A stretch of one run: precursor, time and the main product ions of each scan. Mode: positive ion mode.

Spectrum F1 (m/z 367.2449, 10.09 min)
88.1127 / 11,
89.1165 / 4,
104.9899 / 1,
105.0314 / 1,
180.9777 / 1,
201.0486 / 1,
202.0503 / 2,
220.9695 / 10,
220.9952 / 1,
223.9698 / 1,
263.0174 / 22,
264.9641 / 2,
265.9891 / 7,
279.0950 / 7,
280.0950 / 27,
281.0304 / 2,
284.9597 / 1,
306.9351 / 3,
306.9932 / 3,
307.0081 / 8,
367.2451 / 100

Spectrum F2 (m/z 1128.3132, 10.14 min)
147.0654 / 1,
149.0446 / 1,
207.0318 / 2,
221.0844 / 8,
225.0425 / 1,
239.0952 / 1,
266.9990 / 1,
281.0512 / 10,
295.1034 / 6,
299.0620 / 3,
341.0184 / 6,
355.0699 / 22,
359.0280 / 1,
369.1223 / 5,
400.9850 / 1,
415.0368 / 4,
429.0883 / 25,
489.0547 / 2,
503.1074 / 14,
563.0749 / 1,
577.1256 / 5,
651.1447 / 3,
873.2000 / 1,
1095.2510 / 2,
1111.2898 / 13,
1124.6796 / 3,
1128.3113 / 100

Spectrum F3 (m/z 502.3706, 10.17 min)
57.0712 / 17,
67.0550 / 8,
85.1018 / 4,
88.1125 / 3,
95.0889 / 9,
127.1102 / 13,
201.1461 / 8,
313.1938 / 20,
327.2541 / 77,
341.2305 / 100,
341.2683 / 81,
341.2971 / 11,
355.2825 / 40,
369.2545 / 7,
441.9435 / 16,
442.0874 / 12,
461.2151 / 16,
467.4210 / 27,
485.3526 / 17

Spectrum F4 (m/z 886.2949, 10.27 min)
580.8281 / 5,
581.8341 / 50,
582.8354 / 4,
612.8847 / 2,
613.8901 / 25,
614.8945 / 2,
886.2935 / 100

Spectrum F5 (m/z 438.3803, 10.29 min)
88.1134 / 32,
89.0579 / 24,
102.1283 / 8,
125.0940 / 7,
133.0844 / 30,
149.0193 / 8,
155.0312 / 31,
173.0412 / 12,
187.9121 / 3,
239.1474 / 69,
256.9642 / 28,
257.9709 / 14,
274.9848 / 11,
285.1584 / 7,
300.8835 / 11,
317.9032 / 16,
341.2634 / 16,
377.9956 / 7,
397.2851 / 8,
397.2974 / 50,
415.2942 / 13,
415.3106 / 18,
421.3372 / 100,
421.3799 / 18,
438.3781 / 87

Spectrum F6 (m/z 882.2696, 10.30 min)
576.7927 / 2,
577.8104 / 15,
578.8115 / 21,
578.8358 / 7,
579.8173 / 29,
580.8281 / 11,
581.8494 / 4,
607.5598 / 3,
609.8591 / 6,
609.8777 / 4,
610.8688 / 9,
610.8920 / 3,
611.8679 / 7,
611.9058 / 3,
612.8928 / 9,
659.1635 / 4,
762.3735 / 4,
778.0585 / 3,
820.4346 / 4,
821.8663 / 2,
821.9552 / 4,
882.2646 / 100

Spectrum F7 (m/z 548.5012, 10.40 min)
102.1267 / 3,
107.0508 / 18,
149.0592 / 39,
163.1129 / 3,
167.0677 / 16,
205.1279 / 3,
317.1021 / 9,
335.1185 / 10,
419.3564 / 100,
419.3842 / 3,
451.3626 / 8,
468.3903 / 23,
471.4172 / 4,
475.4145 / 78,
475.4494 / 8,
489.2440 / 17,
489.2572 / 5,
507.2266 / 5,
531.3959 / 13,
531.4249 / 13,
531.4668 / 10,
548.5016 / 47

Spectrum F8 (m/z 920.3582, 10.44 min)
612.8869 / 1,
613.8907 / 20,
614.8944 / 45,
615.8974 / 49,
616.9009 / 3,
917.3926 / 1,
920.3482 / 100

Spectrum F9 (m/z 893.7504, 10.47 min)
295.0624 / 3,
323.0959 / 9,
324.0936 / 5,
324.1086 / 3,
551.4791 / 5,
551.5064 / 29,
575.3788 / 9,
576.3670 / 9,
576.3880 / 11,
592.3687 / 6,
592.4077 / 3,
593.3883 / 8,
594.3948 / 5,
800.6307 / 4,
815.6581 / 3,
816.6124 / 12,
828.6193 / 6,
828.6635 / 62,
833.5274 / 4,
845.6702 / 6,
846.6735 / 75,
857.7219 / 4,
858.7079 / 100,
876.7285 / 47,
893.7582 / 34

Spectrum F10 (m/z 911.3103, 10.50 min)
605.8353 / 1,
606.8441 / 19,
607.8495 / 26,
608.8592 / 23,
609.8646 / 17,
610.8711 / 14,
611.8785 / 9,
612.8842 / 6,
613.8921 / 2,
911.3092 / 100

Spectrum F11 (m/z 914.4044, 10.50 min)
608.8575 / 10,
609.8655 / 91,
610.8732 / 100,
611.8788 / 80,
612.8840 / 45,
613.8888 / 20,
614.8927 / 3

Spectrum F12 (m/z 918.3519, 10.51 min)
611.8982 / 5,
612.8849 / 32,
613.8897 / 99,
614.8983 / 32,
615.8961 / 3,
915.3935 / 4,
918.3469 / 100

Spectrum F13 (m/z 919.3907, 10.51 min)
612.8868 / 9,
613.8904 / 73,
614.8943 / 100,
615.9007 / 12,
916.3953 / 2

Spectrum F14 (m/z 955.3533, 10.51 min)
59.0617 / 5,
608.8735 / 1,
612.8920 / 9,
612.9321 / 2,
613.8923 / 44,
613.9160 / 6,
614.8965 / 70,
614.9398 / 1,
615.9008 / 9,
615.9171 / 2,
631.8481 / 3,
919.2870 / 35,
955.3513 / 100

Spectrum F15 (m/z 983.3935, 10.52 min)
88.1130 / 15,
221.0751 / 2,
281.0518 / 4,
282.0498 / 1,
297.1083 / 1,
299.0675 / 3,
341.0158 / 1,
342.0178 / 1,
355.0719 / 3,
356.0801 / 4,
357.0685 / 5,
430.0773 / 3,
431.0781 / 3,
503.1015 / 3,
504.1088 / 3,
505.1218 / 2,
506.1089 / 1,
613.8846 / 1,
917.2859 / 5,
923.2969 / 30,
923.3444 / 5,
924.3136 / 39,
924.3932 / 2,
925.2849 / 9,
965.7368 / 1,
966.2105 / 3,
966.2564 / 4,
983.3990 / 100

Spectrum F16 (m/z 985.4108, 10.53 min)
88.1136 / 11,
610.8636 / 1,
612.8797 / 1,
919.2900 / 3,
919.3089 / 1,
922.2896 / 1,
925.3075 / 2,
925.4126 / 1,
926.3378 / 1,
985.4085 / 100

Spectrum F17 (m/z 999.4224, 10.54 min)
100.1146 / 5,
102.1299 / 9,
611.8669 / 2,
612.8780 / 3,
613.8850 / 18,
613.9141 / 6,
614.8834 / 2,
917.2628 / 36,
938.2490 / 3,
938.2986 / 3,
939.2933 / 6,
955.2283 / 3,
999.4255 / 100

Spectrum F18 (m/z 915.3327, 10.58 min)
609.8648 / 3,
610.8717 / 32,
611.8794 / 35,
612.8849 / 19,
613.8889 / 7,
614.9020 / 1,
915.3323 / 100

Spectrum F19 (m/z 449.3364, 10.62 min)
59.0625 / 100,
102.1290 / 4,
180.9795 / 7,
344.8874 / 13,
389.2131 / 10

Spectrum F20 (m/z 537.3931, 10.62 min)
281.0549 / 3,
282.0502 / 3,
282.0649 / 2,
326.9731 / 1,
477.1937 / 11,
504.1179 / 4,
537.3957 / 100

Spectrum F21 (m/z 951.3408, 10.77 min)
613.8884 / 30,
614.8942 / 47,
615.8918 / 3,
644.9312 / 2,
644.9539 / 3,
645.9471 / 40,
646.9494 / 100,
647.9566 / 4,
857.7460 / 5,
891.4417 / 3,
948.3621 / 3

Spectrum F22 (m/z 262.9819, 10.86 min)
82.9984 / 4,
98.9763 / 5,
101.0089 / 11,
101.9504 / 5,
102.9672 / 2,
104.9926 / 52,
119.0188 / 2,
119.9228 / 1,
142.9766 / 3,
143.0165 / 7,
143.0367 / 2,
143.0553 / 9,
160.9839 / 1,
161.0647 / 3,
161.9271 / 1,
162.0076 / 7,
180.9798 / 10,
203.0306 / 2,
203.0758 / 6,
203.1127 / 6,
204.9454 / 2,
220.9707 / 6,
262.9807 / 100

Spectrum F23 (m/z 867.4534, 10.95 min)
579.5331 / 100,
580.5388 / 12

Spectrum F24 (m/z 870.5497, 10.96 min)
253.2511 / 3,
579.5311 / 42,
580.5366 / 54,
581.5410 / 79,
582.5425 / 100,
583.5375 / 14,
583.5699 / 3

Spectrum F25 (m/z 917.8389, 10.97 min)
69.0467 / 100,
88.1098 / 3,
580.5208 / 4,
587.5589 / 27,
612.8923 / 29,
613.8710 / 16,
852.5186 / 5,
857.7662 / 9,
857.7952 / 33,
857.8241 / 51,
899.7452 / 14

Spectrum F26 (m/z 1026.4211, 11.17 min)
579.5131 / 7,
633.9301 / 100,
634.9412 / 63,
758.9755 / 4,
759.0201 / 6,
901.3510 / 2,
905.0369 / 2,
966.3566 / 8,
1009.1605 / 6,
1026.4218 / 97

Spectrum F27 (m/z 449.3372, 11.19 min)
59.0627 / 78,
102.1268 / 6,
149.0176 / 2,
388.8987 / 3,
407.0892 / 3,
449.3411 / 100

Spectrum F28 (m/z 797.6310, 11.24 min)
135.1169 / 2,
147.1169 / 3,
161.1311 / 3,
233.2266 / 2,
243.2132 / 2,
287.2767 / 4,
309.2117 / 9,
327.2260 / 3,
368.2541 / 4,
369.2310 / 15,
369.3513 / 100,
370.3555 / 3,
387.2502 / 4,
737.4324 / 11,
737.5721 / 73,
746.5070 / 3,
755.5878 / 38

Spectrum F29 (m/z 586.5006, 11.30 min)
88.1129 / 86,
116.1434 / 2,
327.2555 / 7,
383.3145 / 4,
397.2939 / 3,
411.3543 / 2,
413.2659 / 5,
425.3639 / 15,
551.5074 / 4,
569.4333 / 6,
586.5055 / 100

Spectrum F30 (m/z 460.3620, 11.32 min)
57.0717 / 4,
88.1119 / 4,
127.1111 / 9,
155.1430 / 6,
243.1565 / 3,
271.1883 / 49,
271.2305 / 2,
299.1758 / 2,
299.1900 / 4,
299.2206 / 100,
327.2523 / 57,
355.2801 / 46,
363.3053 / 7,
383.3086 / 8,
460.3618 / 70

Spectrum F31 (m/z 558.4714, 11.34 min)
59.0638 / 3,
88.1131 / 58,
123.1183 / 4,
127.1122 / 2,
133.0987 / 2,
327.2471 / 1,
341.2861 / 1,
355.2826 / 28,
369.2616 / 16,
369.2984 / 19,
383.3212 / 28,
397.2931 / 22,
397.3743 / 4,
462.9906 / 5,
541.4254 / 10,
558.4670 / 100

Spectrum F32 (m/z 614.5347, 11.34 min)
88.1136 / 58,
102.1290 / 3,
116.1401 / 6,
173.1484 / 3,
252.9843 / 6,
253.0284 / 2,
267.0046 / 2,
268.9770 / 7,
281.0080 / 5,
281.0228 / 15,
295.0245 / 10,
295.0365 / 4,
297.0117 / 9,
299.0168 / 6,
309.0463 / 9,
309.0843 / 2,
311.0327 / 2,
313.2685 / 16,
327.2765 / 5,
341.3006 / 29,
355.2873 / 6,
385.3839 / 3,
411.3626 / 4,
453.3613 / 3,
453.3869 / 4,
459.0209 / 4,
563.3275 / 21,
563.3427 / 13,
579.3605 / 8,
579.3865 / 8,
579.5324 / 94,
597.3853 / 41,
597.5314 / 3,
614.5326 / 100

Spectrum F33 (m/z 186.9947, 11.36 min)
54.9408 / 12,
67.9360 / 4,
95.9653 / 8,
104.9925 / 100,
113.9714 / 8,
127.9570 / 31,
145.9178 / 6,
145.9689 / 13,
151.0745 / 10,
169.0463 / 3,
169.9656 / 12

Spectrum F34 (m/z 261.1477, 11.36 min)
71.9523 / 7,
98.9760 / 100,
98.9967 / 4,
99.9808 / 27,
116.9865 / 2,
117.9256 / 2,
124.0211 / 2,
140.0003 / 11,
140.0093 / 7,
141.0036 / 9,
142.0385 / 20,
158.9944 / 21,
159.0306 / 10,
160.0005 / 39,
160.0380 / 48,
178.0096 / 5,
180.9810 / 3,
200.9996 / 3,
201.0236 / 9,
201.0767 / 6,
220.0243 / 9

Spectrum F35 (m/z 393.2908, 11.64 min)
57.0735 / 3,
58.0745 / 3,
71.0876 / 4,
72.0895 / 2,
98.9796 / 3,
113.1323 / 4,
114.1373 / 3,
121.0287 / 3,
122.0337 / 3,
149.0228 / 100,
150.0260 / 97,
151.0285 / 65,
167.0326 / 11,
168.0375 / 15,
169.0374 / 14,
262.1581 / 5,
263.1624 / 3,
271.9374 / 4,
272.9425 / 9,
273.9357 / 2,
280.1617 / 7,
281.1684 / 11,
286.8961 / 2,
287.9016 / 2,
288.9606 / 2,
289.9558 / 2,
290.9553 / 4,
315.0101 / 3,
332.9528 / 3,
332.9957 / 5,
333.0371 / 3,
333.1373 / 4,
333.9401 / 3,
358.2951 / 2,
374.9301 / 4,
393.2929 / 77

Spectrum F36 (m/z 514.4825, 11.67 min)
88.1137 / 97,
181.0126 / 4,
201.1529 / 9,
240.9444 / 6,
289.9766 / 4,
325.2285 / 8,
325.2353 / 17,
327.2560 / 17,
353.2695 / 67,
355.2875 / 51,
391.2803 / 10,
402.0998 / 18,
454.1778 / 3,
454.2139 / 3,
479.4298 / 3,
497.3683 / 12,
514.4899 / 100

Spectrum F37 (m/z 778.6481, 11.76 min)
209.0090 / 2,
221.0471 / 12,
237.0420 / 10,
239.0557 / 2,
253.0366 / 3,
461.2930 / 3,
473.3298 / 16,
479.3044 / 4,
489.3220 / 4,
491.3401 / 17,
725.6109 / 6,
731.5914 / 6,
743.6213 / 100,
760.6490 / 3,
761.6284 / 24,
778.6575 / 76

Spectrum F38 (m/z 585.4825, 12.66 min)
59.0624 / 23,
195.1513 / 1,
413.2649 / 8,
420.8821 / 3,
508.3311 / 8,
508.3525 / 2,
525.1564 / 3,
525.2113 / 3,
525.3488 / 4,
526.3505 / 1,
585.4827 / 100

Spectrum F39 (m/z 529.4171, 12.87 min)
59.0629 / 56,
102.1299 / 9,
139.1228 / 24,
322.9554 / 6,
413.2635 / 18,
469.0032 / 3,
469.2065 / 21,
485.1466 / 7,
529.4199 / 100

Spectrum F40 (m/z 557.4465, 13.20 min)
59.0631 / 34,
88.1133 / 1,
167.0800 / 3,
167.1314 / 1,
167.1525 / 3,
392.9509 / 3,
413.2630 / 4,
479.2509 / 8,
496.9598 / 2,
497.1494 / 5,
497.2194 / 2,
497.2524 / 3,
497.2729 / 4,
557.4482 / 100

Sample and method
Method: positive mode
Run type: standard
Material: lipid standards
Dataset: Metabolomics Workbench ST000699 - GNPS - Human vitreous amino acid & lipid analysis
